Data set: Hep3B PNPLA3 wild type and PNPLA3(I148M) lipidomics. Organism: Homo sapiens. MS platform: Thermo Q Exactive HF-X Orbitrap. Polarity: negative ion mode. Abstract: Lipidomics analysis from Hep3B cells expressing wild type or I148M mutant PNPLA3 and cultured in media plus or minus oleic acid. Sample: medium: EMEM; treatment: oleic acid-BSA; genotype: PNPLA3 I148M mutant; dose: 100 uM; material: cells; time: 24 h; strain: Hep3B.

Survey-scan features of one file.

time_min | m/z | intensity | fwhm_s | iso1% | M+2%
11.50 | 1534.100 | 9.5e4 | 6 | - | -
11.52 | 815.507 | 3.8e5 | 9 | - | -
11.52 | 1586.137 | 2.7e5 | 7 | - | -
11.52 | 763.592 | 2.2e5 | 13 | - | -
11.52 | 1544.089 | 2.1e5 | 8 | 94 | -
11.52 | 1612.151 | 1.6e5 | 10 | - | -
11.52 | 1507.063 | 1.3e5 | 12 | - | -
11.52 | 802.141 | 1.1e5 | 7 | - | -
11.53 | 858.528 | 4.1e5 | 7 | 52 | -
11.53 | 872.556 | 1.7e5 | 7 | - | -
11.53 | 1570.101 | 1.1e5 | 12 | 123 | -
11.53 | 1566.075 | 1.0e5 | 9 | - | -
11.55 | 835.571 | 1.4e5 | 6 | - | -
11.55 | 594.510 | 1.1e5 | 8 | - | -
11.55 | 207.144 | 8.8e4 | 10 | - | -
11.56 | 481.332 | 2.1e5 | 27 | - | -
11.56 | 1613.151 | 2.0e5 | 5 | - | -
11.56 | 1500.090 | 1.1e5 | 10 | - | -
11.56 | 844.467 | 9.7e4 | 6 | - | -
11.58 | 769.562 | 2.8e5 | 12 | 44 | -
11.58 | 814.562 | 1.8e5 | 7 | 55 | -
11.58 | 958.533 | 1.4e5 | 5 | - | -
11.58 | 1502.041 | 1.3e5 | 9 | 64 | -
11.58 | 964.551 | 1.1e5 | 5 | - | -
11.58 | 932.519 | 1.0e5 | 12 | - | -
11.58 | 1456.035 | 8.5e4 | 4 | - | -
11.59 | 844.532 | 1.9e5 | 18 | - | -
11.59 | 455.411 | 1.0e5 | 36 | - | -
11.59 | 216.879 | 6.4e4 | 32 | - | -
11.60 | 854.513 | 1.7e5 | 13 | - | -
11.60 | 1568.087 | 1.6e5 | 14 | 85 | -
11.60 | 1557.106 | 1.2e5 | 6 | 114 | -
11.60 | 879.518 | 9.6e4 | 11 | - | -
11.60 | 220.877 | 8.1e4 | 11 | - | -
11.62 | 1595.108 | 1.9e5 | 9 | - | -
11.62 | 860.586 | 1.5e5 | 13 | 64 | -
11.62 | 483.442 | 1.1e5 | 54 | - | -
11.62 | 859.587 | 1.1e5 | 10 | - | -
11.62 | 1526.107 | 1.1e5 | 8 | - | -
11.62 | 723.497 | 1.1e5 | 9 | - | -
11.62 | 212.911 | 1.1e5 | 8 | - | -
11.62 | 773.137 | 1.1e5 | 5 | 117 | -
11.62 | 773.922 | 8.7e4 | 6 | - | -
11.64 | 299.919 | 2.3e5 | 8 | - | -
11.64 | 1585.068 | 1.3e5 | 4 | - | -
11.64 | 1528.049 | 1.2e5 | 8 | 82 | -
11.64 | 900.498 | 1.1e5 | 11 | - | -
11.64 | 871.485 | 1.1e5 | 9 | - | -
11.64 | 1489.046 | 9.7e4 | 5 | - | -
11.64 | 202.633 | 7.1e4 | 6 | - | -
11.65 | 1552.059 | 3.1e5 | 6 | 92 | -
11.65 | 878.515 | 1.8e5 | 10 | - | -
11.65 | 719.586 | 1.1e5 | 13 | - | -
11.65 | 824.487 | 9.3e4 | 8 | - | -
11.65 | 426.404 | 8.2e4 | 8 | - | -
11.65 | 297.162 | 6.9e4 | 40 | - | -
11.66 | 747.617 | 3.3e5 | 31 | - | -
11.66 | 1499.087 | 3.1e5 | 14 | - | -
11.66 | 1525.102 | 2.2e5 | 10 | - | -
11.66 | 1515.062 | 1.9e5 | 6 | 92 | 47
11.66 | 734.689 | 1.8e5 | 5 | - | -
11.66 | 1594.101 | 1.6e5 | 10 | - | -
11.66 | 876.499 | 1.6e5 | 14 | 60 | -
11.66 | 740.885 | 1.6e5 | 10 | - | -
11.66 | 740.142 | 1.4e5 | 9 | - | -
11.66 | 1504.039 | 1.1e5 | 5 | - | -
11.66 | 1574.036 | 9.4e4 | 4 | - | -
11.66 | 219.878 | 7.2e4 | 32 | - | -
11.68 | 870.482 | 3.4e5 | 7 | - | -
11.68 | 777.633 | 2.2e5 | 30 | - | -
11.68 | 740.159 | 1.6e5 | 9 | - | -
11.68 | 742.631 | 9.5e4 | 10 | - | -
11.68 | 397.369 | 9.1e4 | 20 | - | -
11.69 | 840.578 | 3.5e5 | 13 | - | -
11.69 | 864.577 | 3.1e5 | 14 | - | -
11.69 | 249.978 | 1.8e5 | 64 | - | -
11.69 | 814.501 | 1.1e5 | 5 | - | -
11.69 | 1578.073 | 1.0e5 | 9 | - | -
11.69 | 715.612 | 8.8e4 | 13 | - | -
11.69 | 842.582 | 7.0e4 | 9 | - | -
11.69 | 454.434 | 5.1e4 | 5 | - | -
11.71 | 726.508 | 3.8e5 | 8 | 43 | -
11.71 | 1493.130 | 1.7e5 | 6 | 67 | 45
11.71 | 344.979 | 9.2e4 | 45 | - | -
11.71 | 890.591 | 7.9e4 | 5 | - | -
11.72 | 736.583 | 9.7e4 | 21 | - | -
11.74 | 841.579 | 1.8e5 | 16 | - | -
11.74 | 1564.135 | 9.7e4 | 10 | - | -
11.74 | 1561.121 | 8.2e4 | 6 | - | -
11.74 | 523.509 | 5.7e4 | 6 | - | -
11.75 | 734.535 | 1.6e5 | 12 | - | -
11.75 | 934.583 | 1.0e5 | 11 | - | -
11.75 | 705.527 | 9.1e4 | 12 | - | -
11.77 | 804.209 | 1.3e5 | 12 | - | -
11.77 | 1517.142 | 1.3e5 | 7 | 63 | -
11.77 | 791.082 | 1.2e5 | 15 | - | -
11.77 | 796.642 | 7.8e4 | 9 | - | -
11.78 | 1555.166 | 1.3e5 | 10 | 77 | -
11.78 | 1586.131 | 6.6e4 | 14 | 96 | -
11.80 | 1550.213 | 2.7e5 | 10 | 86 | 45
